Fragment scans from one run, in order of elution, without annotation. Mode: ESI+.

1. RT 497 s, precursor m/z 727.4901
strong (>30%): 727.4927
medium (5-30%): 337.1031 724.4714 724.9608 725.0101
weak (<5%): 184.8867 338.1072 718.0073 725.4721 725.5164

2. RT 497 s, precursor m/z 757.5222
strong (>30%): 757.5221
medium (5-30%): 117.0894 216.9189 365.1340 366.1427 755.0431 755.5452
weak (<5%): 226.9498 671.0180 728.5069

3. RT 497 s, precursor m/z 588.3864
strong (>30%): 588.3849
weak (<5%): 175.1306 184.8846 197.1164 226.9558 262.1115 365.1102 389.8668 456.8361 479.7993

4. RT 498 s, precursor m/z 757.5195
strong (>30%): 365.1355 757.5221
medium (5-30%): 226.9515 366.1406 755.5557
weak (<5%): 117.0922 158.9710 728.9958 754.8431 755.0572

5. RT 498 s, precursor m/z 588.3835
strong (>30%): 588.3826
medium (5-30%): 267.2732 310.3123 329.2428 536.3646 543.3312 565.8938 585.4101 585.8959 586.4116

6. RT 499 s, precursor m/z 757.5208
strong (>30%): 757.5204
medium (5-30%): 365.1331 755.5344
weak (<5%): 117.0886 226.9535 366.1372 621.4180 669.9316 754.5325 755.0380

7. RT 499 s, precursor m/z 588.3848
strong (>30%): 588.3870
medium (5-30%): 184.8867 226.9534 252.8689 316.9626 585.3762 585.4799
weak (<5%): 157.1202 382.8540 420.8963

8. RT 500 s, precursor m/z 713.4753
strong (>30%): 713.4762
medium (5-30%): 158.9643 690.9813
weak (<5%): 87.0445 184.8799 307.1919 371.2515 680.4485 690.4823 711.0107

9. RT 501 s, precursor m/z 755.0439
strong (>30%): 755.0468
medium (5-30%): 117.0901 175.1364 233.1743 273.1851 274.2061 302.2117 365.1272 389.2443 747.0242

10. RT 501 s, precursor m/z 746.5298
strong (>30%): 117.0891 186.1244 215.1417 273.1844 302.2115 389.2714 744.8454
medium (5-30%): 226.9568 233.1732 505.3268

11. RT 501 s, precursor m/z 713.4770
strong (>30%): 713.4753
medium (5-30%): 299.9806 690.4708 711.0115 711.4999
weak (<5%): 216.9216 226.9520 252.8789 255.1615 711.4384

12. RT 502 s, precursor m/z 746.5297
strong (>30%): 117.0913 175.1328 186.1234 215.1449 273.1856 744.8433
medium (5-30%): 233.1747 244.1696 447.2929 713.4816

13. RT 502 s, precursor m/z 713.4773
strong (>30%): 713.4790
medium (5-30%): 184.8897 226.9515 252.8778 690.4675 690.9731 711.5269
weak (<5%): 215.1466 371.2497 389.2546

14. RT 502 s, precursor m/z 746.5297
strong (>30%): 117.0906 175.1346 186.1242 215.1423 233.1708 244.1645 273.1887 302.2047 389.2547 744.8474

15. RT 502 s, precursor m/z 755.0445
strong (>30%): 117.0911 175.1345 313.1981 331.2231 621.4149 679.4641 755.0459
medium (5-30%): 302.2118 331.7313 447.2971

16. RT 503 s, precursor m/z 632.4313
strong (>30%): 632.4327
medium (5-30%): 226.9514 362.9258 430.9077 562.7202 629.4941 630.4149 630.4548
weak (<5%): 227.1248 585.3993

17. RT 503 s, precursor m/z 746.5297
strong (>30%): 99.0818 117.0920 175.1331 186.1238 215.1436 233.1749 273.1888 447.2942 505.3376 744.8411

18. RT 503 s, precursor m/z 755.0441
strong (>30%): 447.2948 563.3729 679.4648 755.0435
medium (5-30%): 117.0918 226.9505 389.2552 505.3404 621.4280 737.5033

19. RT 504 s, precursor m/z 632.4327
strong (>30%): 632.4309
medium (5-30%): 158.9669 184.8840 226.9515 248.1353 362.9139 399.2322 430.9088 498.9070 630.4294

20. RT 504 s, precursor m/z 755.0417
strong (>30%): 81.0298 117.0911 389.2496 447.2901 505.3395 755.0449
medium (5-30%): 186.1223 273.1783 563.3821 753.4976

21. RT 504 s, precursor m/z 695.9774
strong (>30%): 87.0454 200.1232 695.9869
medium (5-30%): 88.0513 90.9757 226.9504 227.1234 311.3015 675.4595 676.4761

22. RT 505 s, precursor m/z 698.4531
strong (>30%): 698.4531
medium (5-30%): 87.0453 695.9756 696.4804
weak (<5%): 200.1227 203.1268 226.9510 646.4349 675.4481 675.9520

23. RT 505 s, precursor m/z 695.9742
strong (>30%): 87.0453 695.9781
medium (5-30%): 88.0464 258.1541 261.1722 337.1085 420.8906 675.4456 675.9474 676.4484

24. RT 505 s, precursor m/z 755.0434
strong (>30%): 273.1866 313.1962 447.2886 503.3195 505.3377 563.3713 619.3994 621.4290 737.5053 755.0365

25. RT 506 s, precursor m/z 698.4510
strong (>30%): 698.4542
medium (5-30%): 695.9781 696.4742
weak (<5%): 87.0436 200.1230 226.9520 313.1970 675.4534 675.9439 696.4215

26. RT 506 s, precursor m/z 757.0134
strong (>30%): 757.0118
medium (5-30%): 115.0760 117.0889 233.1727 447.2925 505.3406 563.3801 754.0268 754.5312 755.0454

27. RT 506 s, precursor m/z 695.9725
strong (>30%): 87.0441 218.9185 226.9595 675.4521 675.9498 695.9709
medium (5-30%): 158.9661 216.9221 226.1165 693.4484

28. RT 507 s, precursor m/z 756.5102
strong (>30%): 756.5129
medium (5-30%): 754.0271 754.5292
weak (<5%): 158.9612 337.1024 365.1346 447.2853 505.3411 621.4182 753.5070

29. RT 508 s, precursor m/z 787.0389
strong (>30%): 787.0417
medium (5-30%): 184.8855 226.9513 680.4545 699.4567 757.5268 758.0255 784.0626 785.4620 785.5298

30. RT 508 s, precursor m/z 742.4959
strong (>30%): 742.4958
medium (5-30%): 117.0910 186.1239 215.1417 226.9513 233.1761 330.2149 387.2354 429.2822 740.5077

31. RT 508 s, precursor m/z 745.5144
strong (>30%): 742.4973 743.0005 743.5018 745.5156
medium (5-30%): 214.1384 226.9532 273.1851 387.2335 719.9896 744.0103

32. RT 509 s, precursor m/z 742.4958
strong (>30%): 742.4988
medium (5-30%): 215.1478 226.9481 380.2490 389.2474 719.4734 740.0215 740.5213
weak (<5%): 99.0784 496.3426

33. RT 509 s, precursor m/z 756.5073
strong (>30%): 756.5139
medium (5-30%): 184.8896 226.9502 294.9398 325.2077 753.4805 753.5223 753.8555 754.0410 754.5393

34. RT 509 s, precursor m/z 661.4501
strong (>30%): 184.8896 661.4513
medium (5-30%): 158.9653 177.1177 223.9939 226.9521 456.8314 594.7886 608.4017 658.4203

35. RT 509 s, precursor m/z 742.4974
strong (>30%): 742.4965
medium (5-30%): 226.9478 719.4903 740.5186
weak (<5%): 362.9269 719.9730 737.5034 738.4992 739.4592 740.0231

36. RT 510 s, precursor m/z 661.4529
strong (>30%): 661.4510
medium (5-30%): 87.0471 184.8875 235.1624 252.8770
weak (<5%): 206.1354 337.1024 658.9763 659.4653 659.5214

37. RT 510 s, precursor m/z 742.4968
strong (>30%): 742.4949
medium (5-30%): 226.9501 740.0217
weak (<5%): 99.0656 184.8914 244.1693 258.1593 719.9944 740.1676 740.5087

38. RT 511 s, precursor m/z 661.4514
strong (>30%): 661.4562
medium (5-30%): 659.5004
weak (<5%): 157.1192 184.8805 252.8757 257.1421 289.2055 505.3593 621.2436 653.7080

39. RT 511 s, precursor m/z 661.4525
strong (>30%): 661.4521
medium (5-30%): 157.1243 184.8885 226.9520 659.4797
weak (<5%): 252.8712 524.8105 563.3967 658.9866 659.9265

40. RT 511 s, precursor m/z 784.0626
strong (>30%): 117.0906 226.9509 784.0644
medium (5-30%): 175.1326 184.8975 389.2588 563.3783 679.4603 776.0471 780.5251

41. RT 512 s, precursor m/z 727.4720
strong (>30%): 727.4730
medium (5-30%): 87.0451 184.8881 725.0124 725.5043
weak (<5%): 81.0336 200.9524 320.8587 704.4633 725.4382

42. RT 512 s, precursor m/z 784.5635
strong (>30%): 117.0910 226.9527 505.3322 784.5669
medium (5-30%): 233.1760 244.1698 273.1866 331.2228 563.3782 680.4636

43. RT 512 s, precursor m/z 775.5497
strong (>30%): 81.0311 117.0892 157.1012 175.1320 186.1234 215.1421 233.1741 244.1640 302.2117 505.3308

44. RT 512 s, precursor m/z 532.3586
strong (>30%): 532.3610
medium (5-30%): 90.9788 158.9622 184.8900 215.1526 226.9500 530.3387 530.8517
weak (<5%): 115.0756 208.7961

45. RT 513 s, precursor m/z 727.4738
strong (>30%): 727.4733
medium (5-30%): 724.9989 725.4964
weak (<5%): 87.0425 203.1277 226.9473 258.1605 320.8588 704.4612 704.9647

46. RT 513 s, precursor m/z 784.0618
strong (>30%): 117.0908 447.2940 784.0633
medium (5-30%): 302.2086 337.1027 389.2560 563.3790 621.4299 737.5061 776.0434

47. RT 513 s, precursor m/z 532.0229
strong (>30%): 532.0210
medium (5-30%): 158.9634 184.8875 226.9532
weak (<5%): 326.8992 352.8063 405.1237 473.2686 529.3873 530.3407

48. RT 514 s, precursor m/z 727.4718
strong (>30%): 727.4738
medium (5-30%): 87.0448 724.9932 725.4938
weak (<5%): 200.1189 226.9528 229.1434 337.1048 704.4691 704.9684

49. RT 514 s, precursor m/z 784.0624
strong (>30%): 447.2969 784.0676
medium (5-30%): 117.0912 175.1336 215.1465 226.9545 372.2502 389.2524 505.3317 621.4232

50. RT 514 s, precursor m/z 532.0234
strong (>30%): 532.0246
medium (5-30%): 158.9669 226.9525
weak (<5%): 90.9750 279.1641 291.2230 329.1956 499.9251 505.3340 528.3667

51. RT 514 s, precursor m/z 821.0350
strong (>30%): 786.5447 787.0413
medium (5-30%): 226.9493 612.4297 785.5183 786.0222 786.9707 787.4301 787.5416 788.0425

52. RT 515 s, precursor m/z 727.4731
strong (>30%): 727.4739
medium (5-30%): 87.0449 724.9990 725.4998
weak (<5%): 175.1356 184.8903 226.9523 258.1635 704.4688 704.9741

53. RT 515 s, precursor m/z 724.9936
strong (>30%): 87.0426 725.0034
medium (5-30%): 184.8910 226.9520 229.1438 252.8779 704.4628 704.9680 705.4703 723.0230

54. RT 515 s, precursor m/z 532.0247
strong (>30%): 532.0239
medium (5-30%): 90.9753 226.9503 351.1309 530.3517
weak (<5%): 158.9638 248.1660 368.1166 529.3335 530.4890

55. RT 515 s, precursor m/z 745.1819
strong (>30%): 742.4950 745.1793
medium (5-30%): 226.9519 336.9259 438.8070 466.3025 741.4918 741.9886 743.0015 743.5077

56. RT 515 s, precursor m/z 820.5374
strong (>30%): 786.5422 787.0391 787.5437
medium (5-30%): 158.9583 184.8869 226.9483 309.2063 785.5404 788.0515 816.5645

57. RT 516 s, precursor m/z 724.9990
strong (>30%): 87.0442 725.0037
medium (5-30%): 184.8873 226.9561 337.0981 681.4654 685.4393 704.4756 704.9718 721.5190

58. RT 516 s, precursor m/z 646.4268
strong (>30%): 337.1049 646.4305
medium (5-30%): 184.8878 254.1547 594.9139 643.9451 644.4391
weak (<5%): 174.8679 207.0168 446.7343

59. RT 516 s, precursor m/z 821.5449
strong (>30%): 786.5369 787.0444 787.5443
medium (5-30%): 226.9511 785.5310 786.0333 788.0441 788.5533 821.5532
weak (<5%): 789.0505

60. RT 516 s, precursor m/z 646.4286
strong (>30%): 646.4286
medium (5-30%): 99.0822 337.1014 623.4216 643.9495 644.4297
weak (<5%): 206.1381 242.9252 337.0696 429.2818

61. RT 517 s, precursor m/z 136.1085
strong (>30%): 121.0893
medium (5-30%): 118.0676 120.0761 122.0844 134.0975

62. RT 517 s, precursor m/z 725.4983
strong (>30%): 87.0445 226.9574 252.8752 704.9757 725.4982
medium (5-30%): 184.8887 302.2148 675.9389 704.4664 705.9709

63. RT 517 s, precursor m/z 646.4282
strong (>30%): 646.4281
medium (5-30%): 99.0783 337.1027 643.9536 644.4586
weak (<5%): 158.9666 184.8945 226.9513 411.7612 623.9166

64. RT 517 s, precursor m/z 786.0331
strong (>30%): 786.0345
medium (5-30%): 365.1377 621.4119 784.0627
weak (<5%): 99.0836 158.9655 226.9526 302.2105 302.7129 782.5729

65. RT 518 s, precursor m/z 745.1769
strong (>30%): 745.1829
medium (5-30%): 226.9505 305.8742 325.2016 524.8473 525.3519 742.5063 742.9948 743.1741 743.5232

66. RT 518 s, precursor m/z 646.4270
strong (>30%): 337.1046 646.4274
medium (5-30%): 643.9497 644.4538
weak (<5%): 226.9478 255.9572 324.1933 339.3402 586.4158 623.4332

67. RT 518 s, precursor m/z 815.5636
strong (>30%): 815.5688
medium (5-30%): 158.9633 785.5444 786.5380
weak (<5%): 200.9494 226.9527 302.2096 787.0436 813.0916 813.5643

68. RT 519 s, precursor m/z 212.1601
strong (>30%): 130.0867
medium (5-30%): 156.0624 195.1207 198.0932
weak (<5%): 84.0814

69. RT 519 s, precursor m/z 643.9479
strong (>30%): 640.4119 640.9144 641.4216 643.9538
medium (5-30%): 128.9543 206.1436 226.9552 612.4120 613.6515 641.9146

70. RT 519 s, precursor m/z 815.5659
strong (>30%): 815.5666
medium (5-30%): 226.9534 786.5396 787.0383 813.0775 813.5873
weak (<5%): 81.0318 117.0902 336.9303 449.2927

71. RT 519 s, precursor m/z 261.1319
strong (>30%): 90.9760 93.0699 136.0882 162.0935 204.1121 249.9235

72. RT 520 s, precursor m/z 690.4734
strong (>30%): 690.4756
medium (5-30%): 185.8862 226.9509 295.1879 352.7979 352.8896 414.2399 420.8899 429.2859 688.4863

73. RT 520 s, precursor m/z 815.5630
strong (>30%): 815.5651
medium (5-30%): 813.0895 813.5840
weak (<5%): 117.0915 184.8896 186.1269 226.9496 273.1867 786.5414 787.0496

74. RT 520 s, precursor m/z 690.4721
strong (>30%): 690.4702
medium (5-30%): 157.1030 157.1214 252.8769 688.4247 688.4937
weak (<5%): 99.0819 184.8901 242.8531 686.7982

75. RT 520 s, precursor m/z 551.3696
strong (>30%): 551.3664
medium (5-30%): 173.1564 313.2239 337.1055 342.7143 345.2228 403.0476 445.2806 532.0164 541.2062

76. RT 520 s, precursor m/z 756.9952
strong (>30%): 337.1033 756.9986
medium (5-30%): 87.0443 203.1226 226.9510 365.1352 727.4736 733.5018 754.0150 754.5192

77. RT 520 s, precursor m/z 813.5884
strong (>30%): 115.0752 117.0924 158.9646 226.9522 244.1792 255.1530 389.2675 737.5104 812.0603 813.5862

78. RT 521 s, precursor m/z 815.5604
strong (>30%): 815.5626
medium (5-30%): 813.5964
weak (<5%): 117.0913 226.9519 252.8743 302.2040 603.4176 786.5334 787.0438 813.0871

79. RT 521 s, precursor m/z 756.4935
strong (>30%): 756.4949
medium (5-30%): 337.1039 338.1069 733.9882 754.0190 754.5168
weak (<5%): 87.0437 704.4692 704.9864 733.4894

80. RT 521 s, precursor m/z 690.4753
strong (>30%): 690.4741
medium (5-30%): 226.9475 687.9881
weak (<5%): 157.1215 235.1728 284.8155 456.5345 488.7651 619.4261 688.5043

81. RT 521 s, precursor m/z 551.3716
strong (>30%): 551.3748
medium (5-30%): 226.9530 282.8375 298.3500 536.9070
weak (<5%): 175.1352 216.9366 227.9493 301.2171 483.0402

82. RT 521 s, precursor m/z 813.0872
strong (>30%): 117.0952 216.9225 813.0812
medium (5-30%): 226.9500 302.7127 505.3515 680.4675 770.6176 801.0396 809.5670

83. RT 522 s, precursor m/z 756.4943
strong (>30%): 756.4959
medium (5-30%): 87.0447 337.1044 754.0168 754.5185
weak (<5%): 203.1303 226.9531 733.4919 733.9960 754.1849

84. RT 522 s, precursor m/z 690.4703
strong (>30%): 690.4724
weak (<5%): 90.9764 147.9250 157.1204 158.9650 226.9560 352.7494 687.9979 688.5016 688.5440

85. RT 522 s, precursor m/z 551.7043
strong (>30%): 551.7066
medium (5-30%): 184.8891 298.3453 547.1709
weak (<5%): 90.9806 117.0903 216.9210 267.1847 284.8139 389.2627

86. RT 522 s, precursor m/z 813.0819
strong (>30%): 813.0854
medium (5-30%): 99.0811 117.0926 175.1293 226.9466 329.1917 389.2672 505.3396 795.5667 808.2383

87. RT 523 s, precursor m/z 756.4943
strong (>30%): 756.4948
medium (5-30%): 87.0449 337.1033 754.0169 754.5172
weak (<5%): 81.0313 226.9517 258.1626 733.4877 733.9911

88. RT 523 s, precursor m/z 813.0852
strong (>30%): 158.9675 175.1337 273.1867 331.2281 813.0859
medium (5-30%): 117.0902 226.9533 389.2525 505.3331 621.4268

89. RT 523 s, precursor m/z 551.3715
strong (>30%): 551.3710
medium (5-30%): 226.9626
weak (<5%): 186.1254 195.8092 298.3578 325.2282 447.2825 521.5354 546.3035 546.3906

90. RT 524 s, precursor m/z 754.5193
strong (>30%): 87.0445 337.1091 733.4813 733.9943 754.5198
medium (5-30%): 200.1205 226.9540 475.2801 734.4942 751.5250

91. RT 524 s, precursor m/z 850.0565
strong (>30%): 815.5626 816.0648 816.5648
medium (5-30%): 226.9511 814.5590 817.0680
weak (<5%): 158.9697 184.8867 817.5577 846.5562

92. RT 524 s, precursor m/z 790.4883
strong (>30%): 226.9579 252.8741 756.4923 756.9986 757.5021 786.5269 786.5579 787.0423 787.5452 788.0400

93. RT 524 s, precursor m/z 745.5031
strong (>30%): 87.0437 229.1438 233.1764 261.1722 380.2538 737.5114 742.4802 743.0247 743.5300 743.8696

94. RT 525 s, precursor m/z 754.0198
strong (>30%): 87.0444 226.9477 337.1010 733.4912 733.9916 754.0210
medium (5-30%): 338.1141 710.9811 734.4921 750.4944

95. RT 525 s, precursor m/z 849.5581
strong (>30%): 815.5602 816.0648 816.5679
medium (5-30%): 164.9082 226.9542 805.5344 814.5566 815.0472 817.0661 817.5676

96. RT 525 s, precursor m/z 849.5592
strong (>30%): 815.5596 816.0674 816.5648
medium (5-30%): 184.8909 226.9543 814.5430 815.0540 817.0679 849.5681
weak (<5%): 847.0359

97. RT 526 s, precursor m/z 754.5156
strong (>30%): 87.0431 337.1072 704.9690 733.4879 754.5203
medium (5-30%): 158.9609 226.9539 475.2882 733.9846 751.5027

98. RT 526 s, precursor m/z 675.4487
strong (>30%): 675.4499
medium (5-30%): 226.9484 337.1045 365.1358 672.9756
weak (<5%): 184.8902 235.1599 631.4044 640.4090 673.4791

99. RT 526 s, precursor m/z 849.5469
strong (>30%): 815.5609 816.0647 816.5628
medium (5-30%): 226.9517 806.5583 814.5513 815.0613 815.4856 817.0663 822.9118

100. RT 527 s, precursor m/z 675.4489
strong (>30%): 675.4489
medium (5-30%): 337.1051 365.1358 672.9694 673.4648
weak (<5%): 157.1240 158.9628 338.1100 652.4435 672.4510

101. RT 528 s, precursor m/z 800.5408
strong (>30%): 800.5365
medium (5-30%): 117.0923 175.1346 226.9503 273.1863 389.2551 777.5291 778.0299 798.0609 798.5536

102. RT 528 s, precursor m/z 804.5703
strong (>30%): 800.5366 801.0372 801.5442
medium (5-30%): 99.0819 117.0903 226.9543 233.1729 244.1676 505.3354 802.0424

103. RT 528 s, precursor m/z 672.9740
strong (>30%): 200.9542 226.9546 669.4319 669.9377 670.4360
medium (5-30%): 90.9747 652.4586 669.3185 669.3911 670.9614

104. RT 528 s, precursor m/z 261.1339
strong (>30%): 90.9797 136.0796 141.9801 179.1049 206.1171 222.1841

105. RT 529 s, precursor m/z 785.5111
strong (>30%): 785.5182
medium (5-30%): 117.0920 184.8905 226.9518 258.1651 756.4908 783.0419 783.5384
weak (<5%): 158.9625 763.0078

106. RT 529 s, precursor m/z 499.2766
strong (>30%): 226.9500
medium (5-30%): 90.9766 158.9630 184.8907 227.9506 252.8671 320.8588 362.9172 457.2781 499.2727

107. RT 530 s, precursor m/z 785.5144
strong (>30%): 785.5159
medium (5-30%): 87.0440 226.9534 762.5238 783.0433 783.5416
weak (<5%): 200.1190 733.5027 763.0112 764.5325

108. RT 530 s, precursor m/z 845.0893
strong (>30%): 845.0826
medium (5-30%): 226.9496 815.5698 816.0687 816.5654 842.6026 843.5658
weak (<5%): 215.1400 365.1426 841.2132

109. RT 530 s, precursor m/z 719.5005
strong (>30%): 719.4963
medium (5-30%): 158.9697 226.9556 264.2746 717.0095 717.5258
weak (<5%): 184.8927 207.1119 479.2063 717.1817

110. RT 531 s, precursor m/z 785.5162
strong (>30%): 785.5172
medium (5-30%): 783.0377 783.5413
weak (<5%): 87.0441 184.8891 258.1656 365.1363 762.5121 763.0163 763.5223

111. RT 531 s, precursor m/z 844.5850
strong (>30%): 844.5831
medium (5-30%): 840.9055 842.6137
weak (<5%): 365.1354 816.0736 841.2401 841.5795 841.9172 842.0942 842.2526

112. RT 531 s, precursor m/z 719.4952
strong (>30%): 719.4970
medium (5-30%): 158.9640 184.8867 226.9493 311.9615 373.2455 716.9985 717.5038
weak (<5%): 157.1259 379.8959

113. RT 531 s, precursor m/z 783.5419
strong (>30%): 87.0447 762.5165 763.0179 783.5378
medium (5-30%): 99.0799 226.9545 649.4301 763.5244 764.5148 780.5563

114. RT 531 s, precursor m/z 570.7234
strong (>30%): 570.7217
medium (5-30%): 184.8966 568.5787
weak (<5%): 120.9913 226.9558 243.9516 437.2666 506.3397 562.3726 567.8959

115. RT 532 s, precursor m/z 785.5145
strong (>30%): 785.5150
medium (5-30%): 762.5157 783.0357 783.5370
weak (<5%): 87.0449 226.9519 733.4878 763.0128 763.5212 763.8450

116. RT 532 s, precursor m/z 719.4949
strong (>30%): 719.4964
weak (<5%): 99.0869 184.8893 226.9440 240.9617 315.1925 389.2727 446.8307 716.4952 716.9941

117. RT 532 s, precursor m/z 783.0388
strong (>30%): 87.0454 226.9507 762.5085 763.0220 763.5100 764.0193 779.5134 780.5287 783.0411
medium (5-30%): 764.5195

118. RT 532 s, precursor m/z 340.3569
strong (>30%): 338.1080 340.3556
medium (5-30%): 88.0768 100.0777 111.1189 338.3351
weak (<5%): 109.1006 279.1282 301.1386 336.8678

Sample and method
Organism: Homo sapiens
Acquired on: maXis
Material: feces
Study: Danone fermentation study
Tags: fecal, fermentation, fermented foods
